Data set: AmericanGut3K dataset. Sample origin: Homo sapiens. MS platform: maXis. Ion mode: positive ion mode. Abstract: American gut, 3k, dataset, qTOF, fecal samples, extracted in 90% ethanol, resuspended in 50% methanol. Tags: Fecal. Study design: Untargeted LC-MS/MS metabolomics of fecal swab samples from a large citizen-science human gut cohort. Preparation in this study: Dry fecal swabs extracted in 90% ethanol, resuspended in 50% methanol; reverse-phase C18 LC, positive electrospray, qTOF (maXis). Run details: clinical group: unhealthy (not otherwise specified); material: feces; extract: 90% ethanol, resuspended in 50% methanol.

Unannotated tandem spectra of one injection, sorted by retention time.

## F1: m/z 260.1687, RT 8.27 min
peak_mz = [175.063,188.069,188.169,216.091,258.276,260.165];
rel_int = [18.69,7.89,3.55,3.68,3.81,100.00];

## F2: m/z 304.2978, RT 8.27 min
peak_mz = [80.051,140.958,209.108,215.089,252.196,302.218,304.302];
rel_int = [4.50,2.82,2.48,3.04,2.14,2.03,100.00];

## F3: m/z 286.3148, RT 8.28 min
peak_mz = [83.084,85.101,149.099,158.063,158.968,175.062,186.053,188.067,198.092,226.147,284.295,286.311];
rel_int = [7.95,5.52,5.74,6.84,6.62,10.38,10.38,7.51,6.40,4.86,11.92,100.00];

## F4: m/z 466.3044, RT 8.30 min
peak_mz = [80.054,85.103,87.046,89.059,97.108,114.069,121.100,126.019,129.067,177.164,187.140,189.160,203.173,215.184,221.130,227.183,236.099,242.282,255.127,314.148,323.274,339.268,342.285,379.234,415.126,463.521,464.272,466.303];
rel_int = [18.36,13.78,12.25,23.47,17.86,17.35,20.42,15.31,11.23,14.29,13.78,14.79,17.86,14.29,14.79,10.21,12.25,10.21,10.21,14.79,10.21,15.82,25.51,12.75,16.32,14.79,16.32,100.00];

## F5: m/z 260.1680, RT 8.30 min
peak_mz = [146.060,147.054,174.943,175.063,176.054,188.068,189.084,189.156,258.145,260.166];
rel_int = [9.17,5.82,2.82,28.39,5.64,6.17,9.00,4.23,3.35,100.00];

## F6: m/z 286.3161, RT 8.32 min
peak_mz = [97.100,102.079,124.120,165.150,175.063,186.060,188.067,200.070,202.871,227.202,236.094,250.968,268.299,284.338];
rel_int = [34.24,28.78,42.47,36.98,100.00,27.40,27.40,27.40,41.11,23.28,43.85,32.88,24.65,80.83];

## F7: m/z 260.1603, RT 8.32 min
peak_mz = [146.062,147.067,153.091,170.062,175.061,176.064,188.069,231.027,260.164];
rel_int = [6.09,3.29,4.93,3.29,12.34,4.11,9.54,2.96,100.00];

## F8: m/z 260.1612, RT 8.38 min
peak_mz = [146.056,175.064,176.069,189.082,241.273,258.149,258.280,260.164];
rel_int = [6.12,17.50,5.15,3.33,2.26,3.01,2.04,100.00];

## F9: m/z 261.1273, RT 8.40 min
peak_mz = [112.031,115.051,130.064,138.105,175.064,188.074,189.071,202.088,231.031,245.016,245.158,247.020];
rel_int = [26.40,21.70,22.63,23.58,100.00,57.52,51.87,15.09,21.70,30.18,23.58,23.58];

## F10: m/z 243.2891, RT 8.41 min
peak_mz = [85.101,111.117,116.106,134.098,243.289];
rel_int = [73.05,17.58,15.38,15.93,100.00];

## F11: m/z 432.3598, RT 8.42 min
peak_mz = [81.044,98.984,109.099,110.104,116.065,121.104,127.114,151.072,152.086,161.057,163.109,164.083,172.115,173.095,188.079,189.088,190.095,191.107,192.112,193.084,197.010,213.009,214.981,228.997,232.017,247.022,430.369,432.359];
rel_int = [4.23,20.87,7.37,12.41,5.18,4.91,5.73,12.83,9.82,4.64,10.37,12.55,4.09,8.46,4.23,18.69,9.14,100.00,4.37,4.78,6.55,5.32,8.87,8.05,4.23,6.55,5.73,44.87];

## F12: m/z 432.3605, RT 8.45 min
peak_mz = [81.071,83.086,95.084,98.984,109.102,135.080,151.079,152.080,164.085,164.984,179.112,189.090,191.105,192.109,198.994,207.215,211.145,229.002,229.962,246.220,247.006,325.305,393.202,395.389,413.405,414.361,415.371,432.356];
rel_int = [9.00,9.20,8.81,8.81,10.35,11.88,22.22,10.92,46.92,6.51,7.47,17.24,51.17,17.05,15.32,6.71,6.51,9.77,6.32,6.51,8.04,10.16,6.51,8.24,6.51,12.07,10.53,100.00];

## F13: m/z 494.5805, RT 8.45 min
peak_mz = [85.102,109.103,121.099,143.101,150.135,155.012,168.175,226.218,229.050,284.281,317.175,325.302,328.150,418.251,429.102,454.313,454.541,477.367,478.418,480.430,490.038,492.107,492.256,492.537];
rel_int = [75.56,80.44,73.12,53.66,82.87,68.25,56.09,80.44,65.81,75.56,58.53,43.91,68.25,48.78,85.31,41.44,75.56,56.09,100.00,60.97,63.41,56.09,51.22,51.22];

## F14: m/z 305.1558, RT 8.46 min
peak_mz = [80.048,113.062,171.105,191.241,269.004,305.154];
rel_int = [19.84,24.79,40.50,18.19,28.93,100.00];

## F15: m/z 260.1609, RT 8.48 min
peak_mz = [162.024,162.054,175.060,176.064,188.066,191.168,231.027,241.238,258.272,260.164];
rel_int = [3.80,3.97,14.71,7.77,3.14,2.81,3.97,4.46,4.30,100.00];

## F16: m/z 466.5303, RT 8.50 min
peak_mz = [139.077,144.094,151.114,165.086,175.134,177.120,201.163,222.081,298.256,323.271,344.180,346.320,368.341,388.981,407.202,407.243,411.368,422.289,446.366,447.363,448.314,463.332,463.454,464.215,464.251,464.300,464.378,466.533];
rel_int = [3.43,2.80,1.93,2.31,2.06,1.68,2.49,1.56,1.25,1.56,1.68,1.18,1.06,2.12,1.50,1.81,2.55,1.93,1.31,1.37,2.31,1.68,1.25,1.37,1.62,3.05,5.23,100.00];

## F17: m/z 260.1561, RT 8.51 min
peak_mz = [83.088,107.058,160.909,161.081,164.098,175.064,176.066,189.077,231.005,232.170,258.145];
rel_int = [12.00,10.00,8.00,9.60,9.60,100.00,10.40,31.22,10.40,11.60,10.40];

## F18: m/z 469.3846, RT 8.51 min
peak_mz = [119.084,161.134,177.105,183.117,197.157,202.010,219.173,226.080,242.266,255.232,256.209,270.299,294.965,336.112,410.213,417.375,432.270,450.305,466.369,466.451,466.536,467.262,467.337,467.423,467.537,469.387];
rel_int = [2.33,3.75,3.04,3.14,2.13,3.14,4.06,2.43,2.23,2.94,2.33,2.23,2.74,2.13,2.03,2.43,2.74,2.54,2.33,5.78,100.00,2.13,27.39,3.24,46.95,46.66];

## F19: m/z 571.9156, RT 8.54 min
peak_mz = [81.032,83.049,99.038,115.113,117.090,124.008,145.104,156.176,173.155,174.112,195.110,196.201,209.073,214.157,257.154,363.911,369.264,371.212,404.254,431.047,434.664,487.849,545.370,557.449,568.563,569.403,569.522,570.402];
rel_int = [13.11,5.53,7.74,24.80,5.69,5.06,5.69,4.90,30.00,5.69,6.16,6.63,5.84,9.64,5.84,5.53,7.90,9.80,6.00,5.84,5.53,5.06,5.37,13.75,5.69,100.00,6.00,21.64];

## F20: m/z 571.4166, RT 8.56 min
peak_mz = [81.030,81.069,114.851,115.111,117.090,135.117,138.063,173.155,175.135,176.143,181.099,185.135,199.155,214.158,225.129,227.204,231.195,233.171,238.155,270.283,279.276,289.228,342.198,347.271,404.923,424.339,568.547,569.402];
rel_int = [7.11,7.53,6.90,13.18,7.32,14.01,6.90,26.98,20.51,8.58,6.90,34.94,7.11,8.37,7.11,8.16,6.90,8.58,7.74,6.90,7.32,9.63,9.00,9.20,7.95,7.11,8.16,100.00];

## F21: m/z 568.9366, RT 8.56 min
peak_mz = [115.113,116.058,117.089,125.096,147.114,162.140,173.155,175.132,175.150,185.134,186.134,200.129,214.156,231.194,233.173,249.201,282.284,283.141,283.260,283.282,309.332,312.323,338.268,543.387,565.569,566.409,566.560,567.420];
rel_int = [56.92,15.27,29.61,16.20,15.27,21.75,100.00,23.14,16.20,48.60,19.90,18.98,29.16,23.60,15.74,16.66,54.58,16.66,17.59,35.17,29.16,25.00,16.66,19.90,33.77,29.61,25.00,35.17];

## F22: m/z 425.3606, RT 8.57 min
peak_mz = [99.078,121.103,159.115,162.137,163.147,165.107,223.169,251.192,266.083,268.207,309.319,349.152,362.341,406.355,407.290,423.241,423.303,423.352,425.356];
rel_int = [5.85,20.89,6.13,5.29,9.19,8.36,6.68,7.80,5.85,5.01,6.96,7.52,7.52,8.64,5.57,6.41,20.34,10.86,100.00];

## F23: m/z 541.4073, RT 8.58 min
peak_mz = [87.047,88.051,97.097,117.090,138.085,139.030,175.128,175.153,239.086,282.282,283.267,291.230,299.279,300.304,311.305,328.216,356.068,357.060,361.138,399.098,418.851,430.114,439.288,538.527,539.389,539.424,539.526,541.415];
rel_int = [20.75,6.05,6.34,6.34,12.96,8.94,7.50,7.78,6.05,11.53,17.58,6.92,7.20,11.53,7.50,8.94,7.50,7.20,6.63,6.05,6.92,6.05,6.63,6.05,12.10,17.29,14.12,100.00];

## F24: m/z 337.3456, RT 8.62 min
peak_mz = [81.070,83.085,89.064,95.084,110.104,113.086,123.113,141.092,214.832,214.974,240.240,304.086,309.172,335.302,335.726,337.343];
rel_int = [18.75,25.00,25.00,33.94,14.28,19.64,23.22,16.97,16.97,35.72,22.33,18.75,16.08,21.42,15.17,100.00];

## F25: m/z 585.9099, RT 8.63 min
peak_mz = [83.081,190.902,199.128,227.200,228.205,229.213,233.181,236.119,241.139,254.887,265.180,279.178,287.193,310.215,341.315,359.286,388.203,389.372,456.985,476.772,521.296,522.427,558.017,582.406,582.858,582.908,583.897,585.906];
rel_int = [6.40,6.22,8.23,100.00,20.29,6.76,6.95,5.48,6.76,6.40,7.68,12.61,7.50,9.51,5.48,5.85,6.40,5.85,5.48,7.86,5.85,6.76,16.64,25.05,7.68,20.29,7.13,17.37];

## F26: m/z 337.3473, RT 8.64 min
peak_mz = [81.072,83.086,84.081,88.075,97.098,109.100,111.120,114.093,125.100,130.096,142.123,143.124,151.096,205.050,213.167,221.227,267.263,303.302,309.900,319.252,319.334,321.313,337.345];
rel_int = [5.27,6.64,6.25,4.69,4.69,12.30,4.49,5.47,4.49,5.08,4.88,6.05,4.88,4.30,4.88,4.49,3.12,6.45,3.71,7.03,4.69,11.72,100.00];

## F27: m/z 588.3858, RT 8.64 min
peak_mz = [81.036,85.102,87.047,101.062,117.092,140.067,159.085,171.147,177.166,226.156,227.200,228.205,238.225,276.184,310.308,315.212,333.194,343.126,353.344,366.251,411.981,549.487,574.365,585.403,585.655,585.908,586.404,588.386];
rel_int = [5.46,5.46,8.70,6.99,5.46,5.46,5.46,4.78,5.97,8.36,74.41,15.70,4.95,4.78,9.05,5.46,5.46,6.14,6.99,8.87,4.95,5.29,7.17,6.82,5.12,17.58,20.48,100.00];

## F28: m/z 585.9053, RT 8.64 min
peak_mz = [81.033,85.095,95.069,123.082,127.095,175.089,182.156,188.012,227.199,228.206,280.213,284.804,289.165,290.938,307.259,323.711,341.297,345.359,391.984,394.810,484.848,553.351,558.021,569.394,582.395,582.904,583.364,585.905];
rel_int = [10.27,7.92,7.92,8.80,8.50,9.97,7.92,9.39,100.00,53.96,8.80,8.80,10.56,10.27,8.21,7.92,10.56,10.27,9.39,8.50,10.27,7.92,23.75,8.21,10.85,20.53,24.63,31.96];

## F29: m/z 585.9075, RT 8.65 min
peak_mz = [76.080,81.032,87.045,98.134,115.114,117.052,117.091,125.132,154.009,211.156,227.202,227.283,228.203,256.236,291.219,311.300,349.261,395.081,531.855,538.410,549.485,564.461,567.496,581.311,582.868,582.908,583.414,585.909];
rel_int = [7.12,5.55,4.51,5.38,6.60,5.21,4.69,5.04,6.08,6.60,100.00,4.69,16.15,14.23,4.69,6.95,5.55,5.90,5.55,5.73,6.95,5.04,7.29,5.38,11.11,12.33,5.04,8.68];

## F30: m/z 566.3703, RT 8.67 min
peak_mz = [117.060,123.115,146.101,177.115,192.175,194.118,203.127,215.104,227.200,228.205,282.278,283.260,283.287,309.328,310.313,312.290,313.986,327.336,435.276,535.334,546.482,547.552,563.199,563.376,564.058,564.301,564.398,566.375];
rel_int = [5.51,5.32,6.60,5.32,9.17,6.42,7.53,4.95,45.31,26.25,64.01,8.62,5.69,5.69,34.86,6.60,5.51,14.49,4.95,5.14,5.32,5.32,4.95,7.71,9.17,8.44,18.35,100.00];

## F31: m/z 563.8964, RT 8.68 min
peak_mz = [87.041,109.101,124.084,156.091,159.112,183.114,200.115,227.201,228.196,255.230,265.262,282.278,308.305,309.301,309.331,310.310,311.296,328.344,345.229,345.730,362.335,442.270,544.468,545.499,561.319,561.394,562.320,563.899];
rel_int = [15.26,33.69,21.58,16.32,16.32,18.42,20.00,100.00,17.90,24.21,24.21,62.65,17.37,16.85,21.06,72.61,26.83,35.79,26.83,21.06,17.90,16.32,17.37,17.90,74.76,34.74,45.26,50.00];

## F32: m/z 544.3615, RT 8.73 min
peak_mz = [101.077,109.100,127.148,137.059,158.125,162.906,200.122,203.183,227.199,228.189,233.181,247.969,275.187,275.280,283.261,328.815,373.957,409.263,409.769,442.782,447.257,508.530,524.524,541.388,542.382,542.433,542.464,544.365];
rel_int = [8.25,6.45,4.90,5.67,7.21,7.48,10.31,6.45,14.17,4.90,6.96,4.90,6.19,7.21,5.67,5.15,6.19,5.67,5.15,7.73,8.25,5.93,5.93,7.21,19.07,7.48,7.99,100.00];

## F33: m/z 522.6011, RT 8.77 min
peak_mz = [95.085,167.085,190.906,200.981,208.910,227.182,227.205,233.223,235.048,264.159,270.314,290.828,301.064,315.832,381.287,395.261,418.993,431.425,439.302,463.296,485.398,501.329,504.343,505.508,519.365,520.617,522.595];
rel_int = [3.38,3.48,4.27,1.79,2.78,2.38,2.19,2.58,2.19,2.98,2.98,2.09,3.48,2.19,2.28,1.99,2.09,1.69,2.09,2.28,1.99,3.78,2.09,2.28,2.88,2.48,100.00];

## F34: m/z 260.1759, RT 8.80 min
peak_mz = [146.064,147.068,160.079,175.062,176.066,177.077,189.066,205.885];
rel_int = [25.31,13.58,23.46,100.00,14.20,23.46,12.96,14.81];

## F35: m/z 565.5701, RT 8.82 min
peak_mz = [85.103,87.046,157.107,173.152,178.165,199.148,201.127,208.909,265.260,266.223,281.248,281.284,282.279,283.276,298.280,299.307,307.289,309.326,310.212,310.312,311.307,327.333,391.766,431.259,548.456,552.499,562.327,565.571];
rel_int = [7.24,10.39,6.76,13.77,10.14,6.52,7.01,6.52,8.22,6.52,8.45,8.94,97.12,24.16,7.01,50.00,8.70,20.29,7.01,31.64,12.81,15.22,8.22,7.01,8.22,7.73,14.25,100.00];

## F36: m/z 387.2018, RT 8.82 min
peak_mz = [177.086,184.891,250.991,339.342,341.192,343.805,347.297,376.105,385.199,385.249,385.279,385.334,387.198];
rel_int = [10.93,9.64,15.43,16.39,6.75,8.36,7.07,5.15,7.40,20.58,10.29,7.07,100.00];

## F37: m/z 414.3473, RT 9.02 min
peak_mz = [91.054,97.096,122.072,124.083,145.100,150.935,151.073,152.077,153.056,158.111,163.057,164.114,165.077,177.087,190.097,191.106,193.109,197.135,201.126,207.100,221.148,241.158,250.030,298.275,321.147,369.228,412.197,414.349];
rel_int = [4.25,4.55,6.98,4.25,5.16,4.70,56.15,5.16,4.10,4.70,5.01,3.79,5.31,5.16,5.16,11.08,4.70,4.86,4.10,4.70,4.55,3.79,4.25,3.95,5.01,3.95,3.79,100.00];

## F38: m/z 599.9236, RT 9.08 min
peak_mz = [87.043,88.055,117.053,159.113,170.030,198.219,203.131,204.894,227.208,247.014,255.185,255.229,283.264,291.215,301.213,302.061,317.182,319.140,321.240,357.149,369.307,401.375,429.334,434.311,474.144,545.361,596.428,597.465];
rel_int = [53.03,45.78,36.13,37.35,30.13,34.94,74.71,31.32,100.00,38.55,30.13,68.65,54.20,53.03,57.81,33.74,43.38,33.74,40.97,32.52,59.03,32.52,31.32,36.13,36.13,33.74,48.19,81.93];

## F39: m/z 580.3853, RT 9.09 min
peak_mz = [87.043,89.062,97.065,117.090,145.099,227.198,233.176,255.227,256.230,258.981,260.242,271.225,273.180,282.282,283.230,283.274,291.728,295.228,296.260,323.307,354.975,420.660,454.046,535.523,560.478,577.491,578.415,580.394];
rel_int = [15.28,9.64,10.63,13.29,9.64,21.92,14.95,13.29,17.27,11.96,10.30,11.30,12.95,24.91,12.62,18.27,11.30,11.30,21.26,15.94,10.63,13.29,13.29,20.26,11.96,24.91,14.95,100.00];

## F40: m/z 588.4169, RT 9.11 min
peak_mz = [81.033,87.043,98.988,117.078,145.098,154.120,175.128,186.123,187.143,205.940,232.924,239.951,247.827,248.165,285.950,319.089,319.266,333.180,423.001,449.302,486.103,525.874,558.021,573.416,582.635,586.038,586.081,586.488];
rel_int = [54.71,70.34,62.52,51.57,42.18,37.51,46.89,71.88,35.94,42.18,42.18,45.32,65.66,54.71,35.94,50.00,40.64,35.94,46.89,40.64,57.82,59.38,79.69,67.20,62.52,100.00,60.98,45.32];

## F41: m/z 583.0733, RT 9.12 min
peak_mz = [117.087,135.111,140.013,168.066,175.147,186.126,203.177,211.132,215.148,244.161,255.225,273.161,280.271,282.274,310.304,311.308,325.888,341.343,343.096,413.979,496.831,545.498,567.300,580.386,580.553,580.892,581.394,581.511];
rel_int = [17.63,10.17,13.22,11.52,10.51,11.87,9.83,9.83,23.73,21.35,14.58,12.20,10.85,24.40,15.26,17.97,12.54,10.51,10.17,15.93,10.51,11.52,10.17,100.00,15.59,76.61,27.81,11.87];

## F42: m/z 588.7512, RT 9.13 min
peak_mz = [87.044,101.097,117.092,154.117,157.104,175.131,190.160,214.151,227.202,231.210,243.160,244.160,260.134,267.175,270.714,301.227,310.305,333.199,350.227,361.277,362.124,367.246,386.251,443.257,465.325,469.089,585.426,586.034];
rel_int = [67.28,50.00,82.65,59.60,57.69,82.65,46.14,48.06,46.14,53.83,53.83,51.91,67.28,50.00,100.00,46.14,92.28,46.14,48.06,53.83,61.51,48.06,50.00,75.00,51.91,50.00,78.83,80.74];

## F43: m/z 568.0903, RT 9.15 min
peak_mz = [117.090,146.111,281.294,282.280,283.280,299.306,300.307,309.325,310.311,311.312,327.337,328.345,550.487,565.341,565.483,565.568,566.452,566.496,566.567];
rel_int = [3.20,4.82,8.99,100.00,11.63,14.62,5.48,13.21,81.49,16.66,14.58,5.18,2.23,3.05,2.64,56.01,4.72,2.64,38.09];

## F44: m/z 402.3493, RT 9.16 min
peak_mz = [83.087,121.064,136.051,137.039,137.060,138.067,139.059,141.032,148.051,149.059,150.068,151.077,161.095,163.076,165.114,165.166,173.072,177.089,178.097,190.904,191.103,192.108,193.119,275.193,354.309,381.313,387.293,402.348];
rel_int = [1.35,1.78,7.67,0.81,20.92,5.43,0.94,0.62,0.86,0.59,3.38,0.76,0.81,2.48,0.97,0.70,0.59,16.67,1.86,0.65,1.00,0.81,1.32,0.62,0.65,0.65,0.92,100.00];

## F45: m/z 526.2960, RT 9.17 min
peak_mz = [93.070,99.085,111.112,128.110,151.075,190.902,211.922,215.111,228.203,238.993,253.103,254.017,256.990,278.176,282.271,318.316,427.230,448.426,464.236,467.238,493.212,509.071,522.583,522.630,523.600,524.409,524.516,524.609];
rel_int = [6.45,8.60,7.53,10.49,6.99,15.05,9.41,6.99,13.17,7.53,6.99,13.17,6.45,7.26,6.72,6.45,8.06,6.45,6.99,7.26,6.99,8.06,27.15,9.14,100.00,6.72,6.99,16.93];

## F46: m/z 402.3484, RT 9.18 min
peak_mz = [81.067,96.017,108.059,121.063,125.057,125.130,136.051,137.059,138.066,144.050,148.048,149.094,150.065,151.071,163.076,177.054,177.091,177.188,178.094,190.062,191.110,206.130,260.243,291.244,292.065,400.287,400.380,402.349];
rel_int = [1.10,1.64,1.31,0.98,0.98,2.17,10.15,14.65,3.48,1.10,1.02,3.56,3.23,2.29,2.37,1.23,18.16,1.47,4.50,1.27,1.10,1.27,0.94,1.39,1.55,2.01,1.35,100.00];

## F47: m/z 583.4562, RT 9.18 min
peak_mz = [87.041,87.084,117.090,131.033,175.132,186.124,199.162,259.856,273.187,283.269,299.256,300.292,339.271,379.223,398.284,427.174,462.392,548.859,558.018,562.524,563.552,564.559,566.572,580.885,581.312,581.444,581.947,583.456];
rel_int = [7.90,6.42,18.27,17.04,13.33,8.64,7.41,10.13,9.88,6.92,12.84,6.67,6.67,10.13,9.14,8.39,8.15,11.11,19.01,6.67,9.88,8.15,7.41,6.67,6.67,62.94,6.67,100.00];

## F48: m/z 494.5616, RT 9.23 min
peak_mz = [98.984,116.993,173.110,187.037,194.160,223.131,242.246,250.252,251.043,252.270,267.171,270.318,300.146,302.820,435.369,437.005,453.330,455.345,458.922,477.317,478.447,492.479,492.536,494.567];
rel_int = [14.45,2.80,1.68,15.82,2.00,2.48,2.08,1.44,2.16,2.48,8.70,1.84,1.68,1.84,1.28,1.76,9.58,1.36,2.16,2.40,1.84,1.76,1.76,100.00];

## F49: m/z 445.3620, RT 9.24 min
peak_mz = [83.086,95.081,111.080,137.061,149.134,165.054,166.065,175.109,191.179,193.125,194.091,205.128,263.254,307.300,319.222,341.184,349.099,368.345,373.287,375.292,377.290,399.240,400.259,428.330,428.363,429.080,429.372,443.336];
rel_int = [13.21,11.32,16.51,8.96,13.21,25.95,10.86,12.74,13.68,13.68,8.49,13.68,13.68,20.76,11.80,10.86,8.96,11.80,8.96,8.49,9.44,21.24,9.44,18.40,9.44,14.15,8.02,100.00];

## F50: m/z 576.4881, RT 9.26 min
peak_mz = [99.076,105.068,108.078,114.060,139.113,141.045,171.141,172.144,175.130,186.121,210.984,220.062,227.201,255.229,268.304,282.280,283.219,283.263,324.273,369.231,456.820,483.899,528.347,544.406,559.464,573.361,573.397,574.433];
rel_int = [13.05,6.92,7.71,5.73,6.72,5.73,7.51,7.31,14.43,7.12,6.13,6.92,100.00,15.61,10.67,8.11,7.31,12.84,6.92,5.53,5.93,9.09,5.93,5.73,9.88,7.31,7.51,6.32];

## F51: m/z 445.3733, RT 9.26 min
peak_mz = [83.083,107.088,123.119,125.134,139.075,140.079,147.078,149.058,149.134,151.114,181.088,187.032,235.247,236.253,257.223,307.298,341.191,399.227,399.317,403.342,429.347,443.159,443.335,443.525,445.370];
rel_int = [9.27,12.93,17.70,8.99,19.38,5.34,11.52,10.39,14.33,10.68,10.11,7.59,5.90,5.90,9.83,5.90,6.18,7.87,7.03,4.50,7.59,7.87,100.00,13.49,14.05];
